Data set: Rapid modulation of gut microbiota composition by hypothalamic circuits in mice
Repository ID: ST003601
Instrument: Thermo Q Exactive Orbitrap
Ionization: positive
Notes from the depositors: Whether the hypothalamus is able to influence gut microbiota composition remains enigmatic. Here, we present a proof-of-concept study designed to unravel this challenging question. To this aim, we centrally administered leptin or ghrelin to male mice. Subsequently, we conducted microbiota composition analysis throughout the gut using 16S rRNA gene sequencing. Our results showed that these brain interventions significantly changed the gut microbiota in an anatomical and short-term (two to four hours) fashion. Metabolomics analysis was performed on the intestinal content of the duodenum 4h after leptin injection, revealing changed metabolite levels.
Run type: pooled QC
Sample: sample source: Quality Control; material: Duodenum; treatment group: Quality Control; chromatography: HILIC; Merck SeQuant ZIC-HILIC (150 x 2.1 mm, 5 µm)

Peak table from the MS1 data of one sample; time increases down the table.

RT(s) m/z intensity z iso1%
79 138.091 1.7e5 - -
79 60.081 1.5e5 - -
79 98.071 8.9e4 - -
79 144.081 7.5e4 - -
79 371.242 7.5e4 - -
79 353.232 7.4e4 - -
79 357.277 6.9e4 - -
79 154.123 4.3e4 - -
79 638.347 3.8e4 - -
79 150.128 3.5e4 - -
82 74.096 8.7e5 - -
82 90.091 6.3e5 - -
82 242.138 5.3e5 - -
82 168.102 3.9e5 - -
82 245.095 3.8e5 - -
82 79.990 2.2e5 - -
82 256.154 1.7e5 - -
82 129.102 1.5e5 - -
82 268.154 1.4e5 - -
82 358.233 1.4e5 - -
82 174.112 1.1e5 - -
82 515.288 5.3e4 - -
82 375.274 4.0e4 - -
82 115.063 2.5e4 - -
85 108.068 5.5e5 - -
85 105.042 5.1e5 - -
85 64.016 5.0e5 - -
85 83.058 4.2e5 - -
85 186.112 2.9e5 - -
85 258.170 1.9e5 - -
85 563.265 1.9e5 - -
85 84.044 1.3e5 - -
85 154.050 9.8e4 - -
85 293.149 4.6e4 - -
89 238.144 9.5e5 - -
89 151.096 8.9e5 - -
89 424.305 6.9e5 - -
89 168.123 6.9e5 - -
89 342.238 6.3e5 - -
89 300.201 6.2e5 - -
89 212.128 4.7e5 - -
89 160.097 4.6e5 - -
89 231.134 3.7e5 - -
89 270.170 3.3e5 - -
89 288.180 2.9e5 - -
89 372.249 2.5e5 - -
89 214.107 2.3e5 - -
89 297.144 2.2e5 - -
89 283.175 1.2e5 - -
89 146.081 1.2e5 - -
89 299.139 1.1e5 - -
89 84.066 6.6e4 - -
89 274.165 5.9e4 - -
89 182.081 4.6e4 - -
89 390.204 4.1e4 - -
92 79.041 6.1e5 - -
92 279.137 5.7e5 - -
92 344.227 5.4e5 - -
92 149.074 5.3e5 - -
92 124.076 3.7e5 - -
92 67.042 2.9e5 - -
92 80.049 2.8e5 - -
92 132.066 2.3e5 - -
92 344.261 2.3e5 - -
92 328.223 2.1e5 - -
92 164.082 1.3e5 - -
92 115.050 1.0e5 - -
92 243.170 1.0e5 - -
92 89.071 9.6e4 - -
92 344.217 7.9e4 - -
92 204.123 4.7e4 - -
92 105.045 4.2e4 - -
92 109.076 2.5e4 - -
95 221.103 4.1e5 - -
95 325.212 1.8e5 - -
95 443.286 1.4e5 - -
95 240.144 1.4e5 - -
95 469.302 1.4e5 - -
95 128.071 5.6e4 - -
98 170.117 9.6e5 - -
98 60.045 3.9e5 - -
98 152.107 3.4e5 - -
98 385.244 3.0e5 1 16
98 388.254 2.9e5 1 21
98 246.152 2.3e5 - -
98 302.171 2.0e5 - -
98 250.159 1.2e5 - -
98 401.185 1.1e5 - -
98 373.106 1.1e5 - -
98 82.053 6.7e4 - -
98 229.154 6.2e4 - -
102 357.111 9.6e5 1 13
102 533.325 6.4e5 - -
102 404.227 3.7e5 - -
102 427.291 2.9e5 - -
102 193.159 2.2e5 - -
102 227.175 1.9e5 - -
102 187.108 1.9e5 - -
102 189.087 1.4e5 - -
102 202.107 1.2e5 - -
